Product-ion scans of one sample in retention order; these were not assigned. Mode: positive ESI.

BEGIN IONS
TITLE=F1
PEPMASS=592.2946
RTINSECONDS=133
59.0619 2
88.1129 2
104.1077 11
146.9808 3
221.0045 2
280.1499 1
327.2917 3
329.3032 1
398.8406 1
454.8107 1
473.2657 45
474.2699 2
475.2710 11
494.3058 3
514.7602 2
530.8592 2
532.3391 82
532.3935 2
532.8511 3
534.3507 18
540.3115 4
548.8284 2
548.8655 2
550.2659 4
574.8000 2
575.3837 4
575.4097 2
592.2977 100
END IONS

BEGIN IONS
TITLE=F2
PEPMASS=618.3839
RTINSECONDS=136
88.1131 28
473.2687 1
474.2693 3
531.2751 1
533.3408 12
536.1933 1
618.3813 100
END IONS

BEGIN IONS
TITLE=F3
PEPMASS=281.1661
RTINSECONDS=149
57.0726 1
65.0398 1
98.9780 2
100.9738 2
104.9905 1
121.0281 6
122.0318 4
123.0332 3
149.0231 57
150.0264 79
151.0282 100
160.0352 1
161.0370 3
180.9762 3
198.1255 1
205.0866 2
206.0899 4
207.0918 13
220.9346 1
221.0942 1
221.1411 2
281.1668 14
END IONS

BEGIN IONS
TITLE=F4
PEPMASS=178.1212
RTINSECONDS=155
55.0578 2
58.0680 7
60.0585 1
65.0410 6
88.0240 4
91.0550 46
99.9802 1
115.0535 1
117.0548 2
119.0499 23
124.0853 2
135.0985 5
150.0284 3
160.0343 3
160.0834 2
178.1227 100
END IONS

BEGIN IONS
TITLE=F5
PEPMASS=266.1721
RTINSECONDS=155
59.0539 1
71.0878 1
88.1129 1
101.0590 1
102.1320 1
107.9642 1
115.0749 1
121.0278 2
122.0308 1
123.0155 1
149.0230 39
150.0267 44
164.9558 2
165.0025 5
167.1507 1
182.9655 3
192.0695 2
192.9590 2
205.0855 1
205.9788 1
206.0878 2
224.9696 1
231.1181 2
248.2055 1
249.1113 1
249.1329 4
249.1802 4
266.1726 100
END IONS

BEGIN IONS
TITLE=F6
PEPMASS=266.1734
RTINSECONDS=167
57.0779 2
121.0282 3
128.9534 2
149.0228 40
150.0260 44
164.9536 7
182.9605 2
192.9630 2
206.0888 4
224.1348 1
248.2061 1
249.1721 2
266.1726 100
END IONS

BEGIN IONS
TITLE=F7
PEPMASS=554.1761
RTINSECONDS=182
73.0479 3
207.0320 8
223.0632 29
225.0426 3
266.9992 17
281.0513 21
285.0101 4
297.0827 6
299.0617 5
315.0934 1
341.0183 3
355.0707 70
371.1020 100
429.0898 2
445.1204 3
503.1106 1
519.1401 5
537.1511 7
554.1772 16
END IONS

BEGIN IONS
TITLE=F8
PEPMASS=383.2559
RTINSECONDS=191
59.0610 1
81.0698 1
95.0876 1
111.1146 1
163.1472 1
198.9622 1
256.9613 1
295.1879 1
300.9520 1
301.1416 52
302.1537 1
309.2115 28
315.1806 1
322.9113 1
322.9910 5
323.1465 1
323.1814 1
323.2262 21
327.2208 9
338.9969 1
340.3176 1
341.0003 2
341.2383 9
345.2409 1
357.0173 2
365.2495 1
365.3351 2
383.2602 100
END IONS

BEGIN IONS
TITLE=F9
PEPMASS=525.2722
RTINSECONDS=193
180.9789 1
213.0041 6
367.2837 2
391.2141 19
405.2305 4
409.2269 3
465.2511 100
483.2616 2
525.2732 28
END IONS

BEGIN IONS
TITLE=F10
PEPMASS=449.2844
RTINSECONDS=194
59.0624 2
104.9928 12
315.2303 7
367.2838 100
375.2348 2
389.2643 24
449.2863 47
END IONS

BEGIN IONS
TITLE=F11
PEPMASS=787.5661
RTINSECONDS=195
309.2112 21
327.2230 8
345.2326 1
353.2383 1
383.2490 10
401.2591 6
443.2705 100
461.2791 3
475.2972 2
579.4672 1
635.4974 17
653.5070 10
695.5168 11
727.5449 35
787.5659 88
END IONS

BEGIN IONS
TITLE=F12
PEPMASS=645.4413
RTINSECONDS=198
301.1414 100
367.2816 10
451.2028 3
525.2605 3
585.2068 2
585.2713 3
645.4393 21
END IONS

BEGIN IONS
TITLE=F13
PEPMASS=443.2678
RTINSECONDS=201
88.1149 1
89.1186 1
112.9897 1
130.9992 1
137.0583 1
234.9855 1
237.1061 1
271.1172 1
301.1415 1
309.2110 50
310.2790 1
323.2247 6
324.3174 1
327.2219 21
328.2947 1
338.9512 1
339.0067 2
341.2398 2
345.2313 2
357.0172 2
359.2600 1
382.9223 1
382.9997 1
383.2459 8
401.2541 3
408.2610 2
426.2596 1
443.2621 100
END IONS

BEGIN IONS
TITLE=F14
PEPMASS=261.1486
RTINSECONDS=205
98.9756 100
99.9783 40
140.0005 31
141.0044 42
158.9953 7
159.0342 30
160.0365 48
177.0449 7
200.0590 8
201.0641 26
END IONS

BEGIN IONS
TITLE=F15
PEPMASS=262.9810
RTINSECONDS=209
82.9973 17
98.9757 3
101.0090 34
101.9484 2
104.9925 43
119.0176 2
128.9538 6
132.1389 2
142.9759 1
143.0164 1
143.0543 35
161.0643 5
162.0051 8
166.1221 3
180.9769 3
199.0250 1
203.0763 5
203.0894 1
203.1135 18
204.9757 4
262.9831 100
END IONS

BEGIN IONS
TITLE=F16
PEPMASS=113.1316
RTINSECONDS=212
71.0602 64
96.0831 100
END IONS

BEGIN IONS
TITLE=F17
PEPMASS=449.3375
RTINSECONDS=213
59.0623 100
343.0150 1
431.0868 3
431.3621 1
449.3380 85
END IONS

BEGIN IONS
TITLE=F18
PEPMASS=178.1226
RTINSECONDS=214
58.0692 5
65.0398 4
91.0556 58
119.0497 17
178.1249 100
END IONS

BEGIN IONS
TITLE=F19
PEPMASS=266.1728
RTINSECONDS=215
94.0361 1
121.0292 2
123.0446 1
128.9561 3
147.1172 2
149.0240 43
150.0266 47
165.0088 2
192.9613 1
206.0901 10
266.1728 100
END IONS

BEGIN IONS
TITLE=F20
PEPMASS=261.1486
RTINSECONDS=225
88.1146 5
98.9752 100
99.9793 33
116.9855 7
117.9921 4
140.0013 28
140.9689 3
141.0037 21
141.0393 3
158.9938 9
159.0328 29
160.0056 7
160.0359 30
177.0070 6
178.0421 10
201.0070 5
201.0240 8
219.0603 6
220.0909 5
229.1065 2
END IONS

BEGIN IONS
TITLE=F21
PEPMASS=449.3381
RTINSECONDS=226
59.0620 100
59.0893 2
149.0225 13
449.3427 93
END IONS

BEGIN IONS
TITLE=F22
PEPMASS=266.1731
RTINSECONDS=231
98.9750 4
115.0745 2
121.0299 4
122.0311 3
145.0514 1
149.0228 54
150.0264 58
164.1126 2
164.9540 5
165.0079 2
183.0265 2
192.9534 1
192.9619 9
206.0880 4
224.1033 2
249.1322 2
249.1734 1
266.1726 100
END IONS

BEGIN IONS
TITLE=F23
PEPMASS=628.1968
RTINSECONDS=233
73.0479 3
147.0647 1
149.0448 2
207.0323 4
223.0639 26
225.0435 2
241.0745 3
266.9994 18
281.0517 17
285.0100 4
297.0833 8
299.0625 4
341.0190 16
355.0711 90
359.0300 3
371.1026 100
389.1122 3
429.0901 15
445.1218 27
593.1588 7
611.1706 5
628.1965 50
END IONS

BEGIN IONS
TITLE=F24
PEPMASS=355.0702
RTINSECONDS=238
73.0478 9
128.9523 4
152.0574 12
166.0749 17
199.0710 8
208.9539 3
216.8904 3
234.8655 9
234.9002 24
250.9692 9
266.9971 11
285.0096 3
312.8737 10
355.0691 100
END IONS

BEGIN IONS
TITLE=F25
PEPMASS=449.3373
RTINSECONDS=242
59.0625 100
88.1155 1
124.0854 1
389.3041 2
408.3303 2
431.3689 1
449.3435 80
END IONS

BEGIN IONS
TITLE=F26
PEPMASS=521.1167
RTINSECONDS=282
133.0860 1
147.0656 7
149.0441 2
207.0324 26
221.0854 1
223.0642 78
225.0423 10
265.0192 4
281.0517 100
283.0472 5
297.0836 12
299.0621 35
326.9677 5
340.9025 1
341.0155 3
400.9866 8
415.0400 7
460.8696 2
460.9560 2
489.0610 2
503.1092 23
504.3138 2
521.1198 55
END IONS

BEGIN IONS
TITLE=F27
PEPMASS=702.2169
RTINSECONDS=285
73.0479 2
147.0654 1
149.0446 2
207.0316 3
221.0850 1
223.0636 17
225.0432 2
266.9996 11
281.0518 19
285.0101 3
297.0831 12
299.0628 4
315.0939 4
324.9868 1
341.0190 28
355.0711 70
359.0294 6
371.1028 69
415.0374 1
429.0903 47
445.1219 48
463.1320 2
503.1091 2
519.1413 4
651.1491 2
667.1794 14
685.1887 3
702.2173 100
END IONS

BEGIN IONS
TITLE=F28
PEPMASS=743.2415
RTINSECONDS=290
59.0617 17
128.9552 1
579.7474 1
623.2582 9
659.1641 3
681.7216 3
682.1381 3
683.1521 5
703.2936 2
743.2445 100
END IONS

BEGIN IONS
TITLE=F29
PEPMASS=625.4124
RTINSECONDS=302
105.0701 17
119.0495 1
519.3338 2
547.2841 1
565.3282 1
625.4115 100
END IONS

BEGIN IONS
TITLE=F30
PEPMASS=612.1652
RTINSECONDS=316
207.0318 10
223.0632 29
225.0432 4
265.0209 2
266.9990 7
281.0512 100
285.0103 2
297.0826 70
299.0620 34
355.0704 80
371.1017 5
373.0803 10
505.0849 2
595.1364 24
612.1646 54
END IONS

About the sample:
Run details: run type: standard; material: lipid standards
Data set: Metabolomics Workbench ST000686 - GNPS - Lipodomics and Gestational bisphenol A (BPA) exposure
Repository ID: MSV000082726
